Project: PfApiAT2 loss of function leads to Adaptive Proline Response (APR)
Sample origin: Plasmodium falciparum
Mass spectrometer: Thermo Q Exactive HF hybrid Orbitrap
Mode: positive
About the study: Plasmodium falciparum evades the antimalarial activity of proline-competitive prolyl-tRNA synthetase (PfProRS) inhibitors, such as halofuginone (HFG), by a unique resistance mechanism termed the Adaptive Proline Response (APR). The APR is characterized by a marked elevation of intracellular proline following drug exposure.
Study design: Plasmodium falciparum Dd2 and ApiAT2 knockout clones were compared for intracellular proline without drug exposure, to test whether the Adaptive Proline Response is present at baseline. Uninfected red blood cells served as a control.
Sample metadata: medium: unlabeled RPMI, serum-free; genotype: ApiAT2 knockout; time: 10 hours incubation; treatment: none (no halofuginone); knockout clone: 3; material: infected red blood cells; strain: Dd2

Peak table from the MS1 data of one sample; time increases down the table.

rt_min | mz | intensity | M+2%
5.01 | 435.359 | 5.5e5 | -
5.01 | 98.984 | 3.0e5 | -
5.01 | 653.550 | 1.9e6 | 18
5.01 | 339.289 | 1.7e6 | -
5.01 | 655.507 | 5.7e5 | 39
5.01 | 493.292 | 4.4e5 | -
5.01 | 147.076 | 4.3e5 | -
5.01 | 173.021 | 3.9e5 | -
5.02 | 597.488 | 2.9e6 | -
5.02 | 623.502 | 2.3e6 | -
5.02 | 651.534 | 2.1e6 | -
5.02 | 591.535 | 1.8e6 | 9
5.02 | 773.531 | 1.4e6 | -
5.02 | 797.530 | 1.3e6 | -
5.02 | 795.515 | 6.7e5 | -
5.02 | 769.499 | 5.9e5 | -
5.02 | 799.545 | 5.9e5 | -
5.02 | 649.518 | 5.1e5 | -
5.02 | 786.527 | 4.5e5 | -
5.02 | 313.273 | 4.3e5 | -
5.02 | 653.492 | 2.9e5 | -
5.02 | 766.558 | 2.8e6 | 9
5.02 | 790.558 | 2.7e6 | -
5.02 | 775.546 | 2.6e6 | 26
5.02 | 749.531 | 1.7e6 | 13
5.02 | 788.542 | 1.7e6 | -
5.02 | 589.519 | 1.5e6 | -
5.02 | 771.515 | 1.3e6 | -
5.02 | 764.542 | 1.2e6 | -
5.02 | 563.503 | 1.2e6 | -
5.02 | 629.549 | 1.1e6 | 14
5.02 | 747.516 | 9.1e5 | -
5.02 | 629.490 | 6.0e5 | 37
5.02 | 587.503 | 5.9e5 | -
5.02 | 762.527 | 4.0e5 | -
5.02 | 621.487 | 3.6e5 | -
5.03 | 340.292 | 4.2e5 | -
5.03 | 613.517 | 3.0e5 | -
5.03 | 549.488 | 1.5e6 | 6
5.03 | 337.273 | 5.9e5 | -
5.03 | 214.085 | 5.2e5 | -
5.03 | 650.522 | 3.1e5 | -
5.04 | 794.588 | 1.5e6 | 13
5.04 | 98.512 | 1.1e6 | -
5.04 | 110.020 | 8.3e5 | -
5.04 | 113.964 | 3.4e5 | -
5.04 | 745.501 | 3.1e5 | -
5.04 | 493.388 | 2.9e5 | -
5.04 | 669.179 | 2.7e6 | 32
5.04 | 652.152 | 7.5e5 | -
5.05 | 338.341 | 4.1e5 | -
5.05 | 285.334 | 3.4e5 | -
5.05 | 760.583 | 3.3e5 | -
5.05 | 144.982 | 3.1e5 | -
5.06 | 618.182 | 1.6e6 | -
5.06 | 711.200 | 1.2e6 | 36
5.06 | 167.154 | 3.2e5 | -
5.07 | 449.149 | 3.1e5 | -
5.07 | 466.175 | 3.0e5 | -
5.07 | 725.242 | 5.2e5 | 36
5.07 | 182.104 | 5.0e5 | -
5.07 | 695.215 | 4.4e5 | -
5.08 | 77.467 | 2.8e5 | -
5.09 | 104.107 | 8.1e5 | -
5.09 | 134.045 | 6.5e5 | -
5.09 | 143.154 | 3.7e5 | -
5.10 | 130.159 | 1.2e6 | -
5.10 | 171.185 | 3.1e5 | -
5.12 | 674.134 | 4.1e5 | 41
5.14 | 323.234 | 4.1e5 | -
5.14 | 483.376 | 3.3e5 | -
5.16 | 124.087 | 2.8e6 | -
5.16 | 172.956 | 4.9e5 | -
5.17 | 268.104 | 6.9e5 | -
5.17 | 214.100 | 2.9e5 | -
5.18 | 98.512 | 5.9e5 | -
5.18 | 159.969 | 3.4e5 | -
5.18 | 586.300 | 3.0e5 | -
5.21 | 283.175 | 4.4e5 | -
5.22 | 230.140 | 1.7e6 | -
5.22 | 141.958 | 1.2e6 | -
5.22 | 131.930 | 4.8e5 | -
5.22 | 300.201 | 3.8e5 | -
5.24 | 118.065 | 9.1e5 | -
5.24 | 651.145 | 8.1e5 | -
5.24 | 146.081 | 2.8e5 | -
5.26 | 118.065 | 9.1e5 | -
5.29 | 107.070 | 3.2e5 | -
5.29 | 118.065 | 9.4e5 | -
5.30 | 172.956 | 8.3e5 | -
5.30 | 159.969 | 5.7e5 | -
5.30 | 131.930 | 5.5e5 | -
5.30 | 101.071 | 4.4e5 | -
5.30 | 113.964 | 3.5e5 | -
5.30 | 505.389 | 3.4e5 | -
5.30 | 102.128 | 1.4e6 | -
5.30 | 104.107 | 6.3e5 | -
5.30 | 338.341 | 5.4e5 | -
5.30 | 98.512 | 5.2e5 | -
5.30 | 223.988 | 3.5e5 | -
5.30 | 110.020 | 3.5e5 | -
5.30 | 123.081 | 3.2e5 | -
5.30 | 83.060 | 3.0e5 | -
5.31 | 165.113 | 6.8e5 | -
5.32 | 101.071 | 4.6e5 | -
5.34 | 163.133 | 1.5e6 | -
5.34 | 102.128 | 1.1e6 | -
5.36 | 341.304 | 1.9e6 | -
5.36 | 477.297 | 1.7e6 | 6
5.36 | 535.301 | 8.1e5 | -
5.37 | 214.081 | 4.5e5 | -
5.37 | 513.319 | 2.7e6 | 6
5.37 | 684.163 | 3.1e5 | -
5.37 | 342.308 | 4.2e5 | -
5.38 | 493.292 | 1.6e6 | -
5.38 | 511.303 | 1.2e6 | -
5.38 | 339.289 | 8.9e5 | -
5.38 | 475.282 | 7.5e5 | -
5.38 | 533.285 | 3.5e5 | -
5.38 | 284.099 | 3.0e5 | -
5.39 | 98.512 | 1.0e6 | -
5.39 | 213.983 | 3.5e5 | -
5.40 | 550.629 | 3.3e5 | -
5.41 | 124.087 | 2.4e6 | -
5.41 | 182.985 | 2.8e6 | -
5.41 | 141.958 | 2.3e6 | 7
5.41 | 172.956 | 1.1e6 | -
5.41 | 159.969 | 9.5e5 | -
5.41 | 98.512 | 8.5e5 | -
5.41 | 113.964 | 4.6e5 | -
5.41 | 174.953 | 3.5e5 | -
5.41 | 184.986 | 3.1e5 | -
5.42 | 131.930 | 7.5e5 | -
5.42 | 110.020 | 4.9e5 | -
5.42 | 214.079 | 3.5e5 | -
5.42 | 467.276 | 2.0e6 | 4
5.42 | 485.287 | 1.5e6 | 4
5.42 | 313.273 | 1.2e6 | -
5.42 | 449.266 | 1.1e6 | 4
5.42 | 507.269 | 3.3e5 | -
5.42 | 527.403 | 3.2e5 | -
5.43 | 721.229 | 5.1e5 | 13
5.43 | 102.128 | 8.3e5 | -
5.43 | 214.085 | 6.5e5 | -
5.44 | 774.541 | 1.6e6 | -
5.44 | 616.154 | 2.8e5 | -
5.46 | 780.588 | 3.0e6 | 14
5.46 | 83.616 | 4.2e5 | -
5.46 | 748.526 | 2.2e6 | -
5.47 | 788.520 | 3.8e5 | -
5.48 | 110.020 | 2.9e5 | -
5.48 | 118.065 | 7.8e5 | -
5.48 | 131.930 | 3.4e5 | -
5.49 | 74.096 | 3.0e6 | -
5.49 | 790.536 | 1.4e6 | -
5.49 | 85.169 | 4.0e5 | -
5.50 | 108.081 | 5.5e5 | -
5.50 | 85.394 | 5.2e5 | -
5.50 | 211.105 | 2.9e5 | -
5.51 | 124.087 | 1.1e6 | -
5.51 | 85.170 | 5.6e5 | -
5.52 | 82.279 | 3.8e5 | -
5.53 | 754.535 | 6.5e5 | -
5.53 | 85.170 | 5.5e5 | -
5.53 | 762.505 | 4.8e5 | -
5.53 | 728.557 | 4.3e5 | -
5.53 | 780.551 | 4.3e5 | -
5.53 | 153.053 | 4.0e5 | -
5.53 | 174.038 | 1.1e6 | -
5.53 | 752.520 | 5.9e5 | -
5.54 | 770.563 | 2.0e6 | 15
5.54 | 82.279 | 5.9e5 | -
5.54 | 726.538 | 5.5e5 | -
5.54 | 82.055 | 3.4e5 | -
5.55 | 82.726 | 4.4e5 | -
5.55 | 118.065 | 7.1e5 | -
5.55 | 702.542 | 5.4e5 | 12
5.56 | 74.096 | 2.2e6 | -
5.56 | 82.503 | 3.9e5 | -
5.56 | 124.087 | 8.2e5 | -
5.57 | 174.038 | 8.8e5 | -
5.57 | 82.727 | 8.0e5 | -
5.57 | 603.535 | 4.2e5 | -
5.57 | 82.838 | 3.1e5 | -
5.57 | 82.503 | 5.3e5 | -
5.57 | 108.081 | 4.5e5 | -
5.57 | 712.490 | 3.3e5 | -
5.58 | 136.062 | 7.5e5 | -
5.58 | 79.836 | 6.9e5 | -
5.59 | 730.537 | 9.5e5 | -
5.59 | 360.362 | 7.9e5 | -
5.59 | 118.065 | 7.1e5 | -
5.59 | 732.552 | 1.3e6 | 10
5.59 | 79.612 | 4.7e5 | -
5.59 | 79.948 | 4.5e5 | -
5.60 | 728.521 | 4.8e5 | -
5.60 | 577.519 | 9.0e5 | -
5.60 | 79.724 | 3.3e5 | -
5.61 | 79.612 | 8.4e5 | -
5.61 | 575.503 | 4.2e5 | -
5.62 | 136.062 | 1.1e6 | -
5.63 | 79.388 | 3.7e5 | -
5.63 | 704.521 | 1.6e6 | 14
5.63 | 118.065 | 7.7e5 | -
5.63 | 702.506 | 5.5e5 | -
5.64 | 361.273 | 3.3e5 | -
5.64 | 700.490 | 3.6e5 | -
5.65 | 688.490 | 1.4e6 | -
5.65 | 359.257 | 2.8e5 | -
5.66 | 686.474 | 9.9e5 | -
5.66 | 581.308 | 3.8e5 | -
5.66 | 214.081 | 3.7e5 | -
5.66 | 732.515 | 3.2e5 | -
5.66 | 202.216 | 1.0e6 | -
5.66 | 599.319 | 3.6e5 | -
5.67 | 662.474 | 3.7e5 | -
5.68 | 337.273 | 7.6e5 | -
5.68 | 384.114 | 4.5e5 | -
5.68 | 614.180 | 1.6e6 | -
5.68 | 456.243 | 4.2e5 | -
5.69 | 784.510 | 7.4e5 | -
5.69 | 164.092 | 4.0e5 | -
5.70 | 362.341 | 3.2e5 | -
5.70 | 214.100 | 3.0e5 | -
5.70 | 328.321 | 3.4e5 | -
5.71 | 407.412 | 7.1e5 | 37
5.71 | 187.218 | 4.5e5 | -
5.72 | 788.542 | 2.6e6 | -
5.72 | 124.087 | 1.8e6 | -
5.72 | 571.428 | 3.7e5 | -
5.73 | 141.000 | 2.4e6 | -
5.73 | 786.526 | 1.2e6 | -
5.73 | 583.324 | 1.0e6 | -
5.73 | 721.229 | 6.2e5 | -
5.73 | 314.305 | 3.8e5 | -
5.73 | 214.100 | 3.2e5 | -
5.73 | 137.046 | 8.9e5 | -
5.73 | 256.299 | 3.3e5 | -
5.73 | 601.334 | 2.9e5 | -
5.73 | 732.552 | 7.9e5 | 17
5.73 | 83.576 | 5.0e5 | -
5.75 | 214.100 | 3.3e5 | -
5.76 | 762.526 | 6.3e5 | -
5.76 | 83.576 | 4.6e5 | -
5.76 | 581.308 | 3.9e5 | -
5.76 | 83.060 | 3.2e5 | -
5.76 | 368.424 | 1.2e6 | -
5.76 | 348.289 | 9.0e5 | -
5.76 | 669.180 | 7.7e5 | 35
5.76 | 760.583 | 4.9e5 | -
5.76 | 740.521 | 4.6e5 | -
5.76 | 744.553 | 4.2e5 | -
5.76 | 742.536 | 4.0e5 | -
5.76 | 338.341 | 4.0e5 | -
5.76 | 760.511 | 3.9e5 | -
5.76 | 766.535 | 3.8e5 | -
5.76 | 719.539 | 3.8e5 | -
5.76 | 768.550 | 2.9e5 | -
5.77 | 697.210 | 2.5e6 | 37
5.77 | 137.046 | 1.5e6 | -
5.77 | 152.056 | 1.0e6 | -
5.77 | 615.182 | 9.4e5 | -
5.77 | 711.200 | 6.5e5 | 40
5.77 | 350.305 | 4.9e5 | -
5.77 | 337.320 | 4.4e5 | -
5.77 | 674.134 | 2.9e5 | -
5.77 | 763.529 | 3.0e5 | -
5.77 | 182.985 | 1.7e6 | 14
5.77 | 172.956 | 5.5e5 | -
5.77 | 98.512 | 4.2e5 | -
5.77 | 131.930 | 3.0e5 | -
5.78 | 270.315 | 1.6e6 | -
5.78 | 159.969 | 6.1e5 | -
5.78 | 286.310 | 4.9e5 | -
5.78 | 141.958 | 1.4e6 | -
5.79 | 130.159 | 1.3e6 | -
5.79 | 214.080 | 3.9e5 | -
5.79 | 244.263 | 6.3e5 | -
5.79 | 107.070 | 3.3e5 | -
5.80 | 228.268 | 1.6e6 | -
5.80 | 555.292 | 5.5e5 | -
5.81 | 172.956 | 4.8e5 | -
5.81 | 214.079 | 3.8e5 | -
5.81 | 131.930 | 3.2e5 | -
5.81 | 104.107 | 3.1e5 | -
5.81 | 340.393 | 3.1e5 | -
5.81 | 75.100 | 3.1e5 | -
5.81 | 316.320 | 2.0e6 | -
5.81 | 326.378 | 5.9e5 | -
5.82 | 330.300 | 5.4e5 | -
5.82 | 286.273 | 3.2e5 | -
5.82 | 317.324 | 4.0e5 | -
5.83 | 137.046 | 3.6e5 | -
5.83 | 152.056 | 3.2e5 | -
5.84 | 593.441 | 4.7e5 | -
5.84 | 330.336 | 2.0e6 | -
5.84 | 75.100 | 2.9e5 | -
5.85 | 312.362 | 3.9e5 | -
5.85 | 214.100 | 3.2e5 | -
5.85 | 286.337 | 1.0e6 | -
5.85 | 636.422 | 4.2e5 | -
5.85 | 634.407 | 3.3e5 | -
5.85 | 593.943 | 2.9e5 | -
5.86 | 303.308 | 4.6e5 | -
5.86 | 684.162 | 3.8e5 | -
5.87 | 298.346 | 3.8e5 | -
5.87 | 430.388 | 3.3e5 | -
5.87 | 330.196 | 8.2e5 | -
5.88 | 302.305 | 2.6e6 | -
5.88 | 200.237 | 1.4e6 | -
5.88 | 187.218 | 4.4e5 | -
5.89 | 147.076 | 1.3e6 | -
5.89 | 348.289 | 9.4e5 | -
5.89 | 403.397 | 2.9e5 | -
5.90 | 141.958 | 1.2e6 | -
5.90 | 182.985 | 1.1e6 | -
5.90 | 388.253 | 5.7e5 | -
5.90 | 172.956 | 5.7e5 | -
5.90 | 131.930 | 5.3e5 | -
5.90 | 146.980 | 4.7e5 | -
5.90 | 159.969 | 4.3e5 | -
5.90 | 86.095 | 2.8e5 | -
5.90 | 144.982 | 1.3e6 | -
5.90 | 104.107 | 1.1e6 | -
5.90 | 651.145 | 6.2e5 | 35
5.90 | 116.071 | 3.2e5 | -
5.91 | 402.393 | 1.1e6 | -
5.91 | 698.213 | 8.0e5 | -
5.91 | 699.207 | 6.7e5 | -
5.91 | 114.092 | 3.8e5 | -
5.91 | 768.551 | 3.6e5 | -
5.91 | 740.521 | 3.3e5 | -
5.91 | 338.341 | 3.1e5 | -
5.91 | 718.536 | 3.0e5 | -
5.91 | 608.392 | 7.9e5 | -
5.91 | 86.096 | 4.9e5 | -
5.92 | 230.248 | 2.2e6 | -
5.92 | 147.076 | 1.7e6 | -
5.92 | 187.218 | 9.2e5 | -
5.92 | 259.282 | 7.3e5 | -
5.92 | 624.385 | 2.8e5 | -
5.93 | 669.179 | 3.6e5 | -
5.93 | 435.443 | 3.4e5 | -
5.93 | 137.046 | 2.0e6 | -
5.93 | 621.415 | 5.6e5 | -
5.94 | 152.057 | 3.9e5 | -
5.94 | 86.096 | 3.6e5 | -
5.94 | 231.251 | 3.6e5 | -
5.94 | 114.092 | 3.8e5 | -
5.95 | 172.956 | 5.6e5 | -
5.96 | 367.237 | 3.2e5 | -
5.96 | 558.318 | 6.7e5 | -
5.96 | 510.163 | 3.1e5 | -
5.97 | 186.231 | 1.2e6 | -
5.97 | 253.144 | 2.1e6 | -
5.97 | 186.214 | 1.2e6 | -
5.97 | 488.182 | 3.3e5 | -
5.98 | 217.154 | 7.0e5 | -
5.98 | 615.454 | 4.1e5 | -
5.98 | 303.141 | 1.5e6 | -
5.98 | 746.568 | 5.8e5 | -
5.98 | 245.096 | 3.6e5 | -
5.98 | 186.512 | 3.2e5 | -
5.99 | 487.178 | 1.6e6 | -
5.99 | 200.201 | 4.5e5 | -
5.99 | 130.154 | 4.9e5 | -
5.99 | 509.160 | 1.0e6 | -
5.99 | 256.300 | 5.5e5 | -
5.99 | 267.078 | 3.2e5 | -
5.99 | 212.074 | 3.1e5 | -
6.01 | 530.288 | 1.4e6 | 6
6.01 | 266.074 | 2.9e6 | -
6.01 | 274.274 | 6.0e5 | -
6.02 | 187.218 | 5.2e5 | -
6.02 | 104.107 | 6.1e5 | -
6.03 | 353.222 | 4.5e5 | -
6.03 | 508.303 | 3.0e5 | -
6.03 | 124.087 | 1.9e6 | -
6.03 | 186.214 | 1.0e6 | -
6.03 | 102.128 | 1.0e6 | -
6.03 | 298.310 | 8.7e5 | -
6.04 | 214.080 | 3.6e5 | -
6.05 | 187.218 | 4.4e5 | -
6.05 | 131.156 | 3.7e5 | -
6.05 | 239.129 | 1.7e6 | -
6.06 | 124.087 | 1.6e6 | -
6.07 | 230.140 | 2.3e6 | -
6.07 | 203.139 | 1.1e6 | -
6.07 | 229.272 | 1.7e6 | -
6.08 | 137.046 | 9.0e5 | -
6.08 | 699.207 | 3.6e5 | -
6.08 | 231.143 | 3.4e5 | -
6.09 | 83.060 | 8.6e5 | -
6.09 | 500.839 | 3.2e5 | -
6.09 | 523.855 | 3.0e5 | -
6.10 | 147.076 | 1.9e6 | -
6.10 | 146.980 | 1.4e6 | -
6.10 | 186.230 | 7.4e5 | -
6.10 | 637.467 | 3.5e5 | -
6.11 | 102.128 | 1.2e6 | -
